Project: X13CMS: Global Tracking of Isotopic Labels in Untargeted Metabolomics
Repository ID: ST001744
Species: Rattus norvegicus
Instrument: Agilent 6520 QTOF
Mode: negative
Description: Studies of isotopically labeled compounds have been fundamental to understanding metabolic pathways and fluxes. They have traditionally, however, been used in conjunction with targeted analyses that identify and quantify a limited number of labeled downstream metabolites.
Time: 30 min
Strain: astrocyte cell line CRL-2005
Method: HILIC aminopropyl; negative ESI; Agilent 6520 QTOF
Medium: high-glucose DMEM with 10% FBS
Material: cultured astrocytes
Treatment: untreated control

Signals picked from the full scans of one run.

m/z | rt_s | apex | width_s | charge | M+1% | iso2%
354.091 | 791 | 3.2e3 | 63 | - | - | -
309.119 | 791 | 2.7e3 | 37 | - | - | -
201.037 | 792 | 8.5e3 | 70 | - | - | -
316.145 | 792 | 6.6e3 | 92 | - | - | -
589.213 | 792 | 4.9e3 | 53 | - | - | -
720.281 | 792 | 2.7e3 | 50 | 1 | 41 | -
472.175 | 793 | 8.3e3 | 65 | - | - | -
654.336 | 793 | 3.9e3 | 52 | - | - | -
257.037 | 793 | 2.8e3 | 43 | - | - | -
829.367 | 794 | 2.6e3 | 50 | - | - | -
61.020 | 796 | 4.3e3 | 349 | - | - | -
414.177 | 796 | 2.7e3 | 64 | - | - | -
281.094 | 796 | 2.7e3 | 14 | - | - | -
625.226 | 797 | 2.8e3 | 44 | 1 | 35 | -
807.386 | 797 | 2.3e3 | 53 | - | - | -
358.113 | 800 | 8.2e3 | 27 | - | - | -
165.070 | 800 | 3.0e3 | 32 | - | - | -
226.059 | 801 | 2.3e3 | 69 | - | - | -
103.040 | 802 | 1.2e4 | 41 | - | - | -
382.135 | 802 | 2.3e3 | 35 | - | - | -
341.099 | 803 | 6.9e3 | 8 | - | - | -
321.082 | 803 | 2.4e3 | 31 | - | - | -
263.050 | 804 | 3.8e3 | 8 | - | - | -
603.209 | 806 | 2.5e3 | 19 | - | - | -
87.044 | 807 | 3.7e3 | 56 | - | - | -
514.278 | 807 | 3.5e3 | 28 | 1 | 35 | -
581.225 | 807 | 3.2e3 | 22 | - | - | -
450.157 | 808 | 4.3e3 | 25 | 1 | 22 | -
135.043 | 810 | 3.5e3 | 38 | - | - | -
343.083 | 812 | 3.0e3 | 8 | - | - | -
237.014 | 814 | 4.7e3 | 37 | - | - | -
319.089 | 814 | 2.3e3 | 39 | - | - | -
188.087 | 815 | 2.6e3 | 33 | - | - | -
160.007 | 819 | 2.5e3 | 54 | - | - | -
245.980 | 820 | 2.3e3 | 16 | - | - | -
228.159 | 821 | 3.6e3 | 31 | - | - | -
376.100 | 823 | 3.3e3 | 116 | - | - | -
112.051 | 825 | 2.9e3 | 116 | - | - | -
219.039 | 825 | 2.8e3 | 40 | - | - | -
294.117 | 826 | 8.9e3 | 43 | - | - | -
880.341 | 826 | 2.9e3 | 31 | - | - | -
677.158 | 827 | 2.8e3 | 39 | 1 | 32 | -
559.244 | 827 | 9.6e3 | 34 | - | - | -
341.105 | 827 | 4.5e3 | 23 | - | - | -
617.202 | 828 | 1.0e4 | 35 | - | - | -
881.337 | 828 | 5.7e3 | 31 | - | - | -
691.314 | 828 | 4.5e3 | 30 | - | - | -
692.309 | 829 | 5.9e3 | 31 | 1 | 30 | -
428.174 | 829 | 3.5e3 | 37 | - | - | -
144.064 | 829 | 2.6e3 | 50 | - | - | -
879.339 | 831 | 7.9e3 | 32 | - | - | -
619.202 | 831 | 6.9e3 | 35 | - | - | -
808.226 | 831 | 5.4e3 | 37 | - | - | -
675.160 | 831 | 3.0e3 | 37 | - | - | -
560.246 | 831 | 2.5e3 | 35 | - | - | -
561.241 | 832 | 3.7e3 | 36 | - | - | -
810.224 | 832 | 2.4e3 | 35 | - | - | -
488.135 | 833 | 5.3e3 | 33 | - | - | -
372.141 | 833 | 2.5e3 | 18 | - | - | -
882.338 | 833 | 2.3e3 | 31 | 1 | 62 | -
806.228 | 834 | 5.1e3 | 36 | - | - | -
618.204 | 834 | 2.4e3 | 34 | - | - | -
486.134 | 835 | 7.9e3 | 38 | - | - | -
419.113 | 835 | 2.3e3 | 56 | - | - | -
299.103 | 836 | 1.2e4 | 39 | - | - | -
359.060 | 836 | 2.5e3 | 9 | - | - | -
546.089 | 837 | 5.3e3 | 43 | 1 | 23 | -
225.993 | 837 | 4.1e3 | 45 | - | - | -
223.996 | 838 | 5.7e3 | 44 | - | - | -
359.065 | 839 | 2.4e3 | 9 | - | - | -
167.045 | 840 | 4.9e3 | 41 | - | - | -
619.276 | 840 | 3.6e3 | 22 | - | - | -
544.092 | 841 | 5.4e3 | 42 | 1 | 24 | -
420.111 | 841 | 4.8e3 | 58 | 1 | 20 | -
102.056 | 842 | 7.1e3 | 105 | - | - | -
599.314 | 842 | 4.3e3 | 22 | - | - | -
242.175 | 843 | 4.6e3 | 54 | - | - | -
735.115 | 843 | 2.5e3 | 44 | 1 | 29 | -
413.023 | 844 | 5.2e3 | 48 | - | - | -
245.978 | 845 | 2.4e3 | 54 | - | - | -
283.952 | 846 | 4.4e3 | 52 | - | - | -
415.020 | 847 | 4.9e3 | 47 | 1 | 14 | -
597.300 | 849 | 1.1e4 | 25 | 1 | 33 | -
604.323 | 850 | 3.0e3 | 22 | - | - | -
281.955 | 851 | 4.6e3 | 46 | - | - | -
267.073 | 851 | 4.1e3 | 18 | - | - | -
448.303 | 853 | 1.2e4 | 24 | 1 | 32 | -
484.279 | 858 | 3.0e3 | 25 | 1 | 37 | 45
227.200 | 858 | 2.5e3 | 82 | - | - | -
210.841 | 860 | 2.8e3 | 47 | - | - | -
167.048 | 861 | 2.9e3 | 18 | - | - | -
152.883 | 863 | 7.2e3 | 53 | - | - | -
571.284 | 863 | 2.9e3 | 22 | 1 | 34 | 18
150.886 | 867 | 7.4e3 | 52 | - | - | -
836.536 | 870 | 9.8e3 | 18 | 1 | 50 | -
115.057 | 870 | 6.3e3 | 85 | - | - | -
569.269 | 870 | 2.4e3 | 22 | - | - | -
834.521 | 871 | 1.1e4 | 19 | 1 | 51 | -
268.799 | 873 | 2.3e3 | 40 | - | - | -
832.505 | 874 | 3.8e3 | 17 | - | - | -
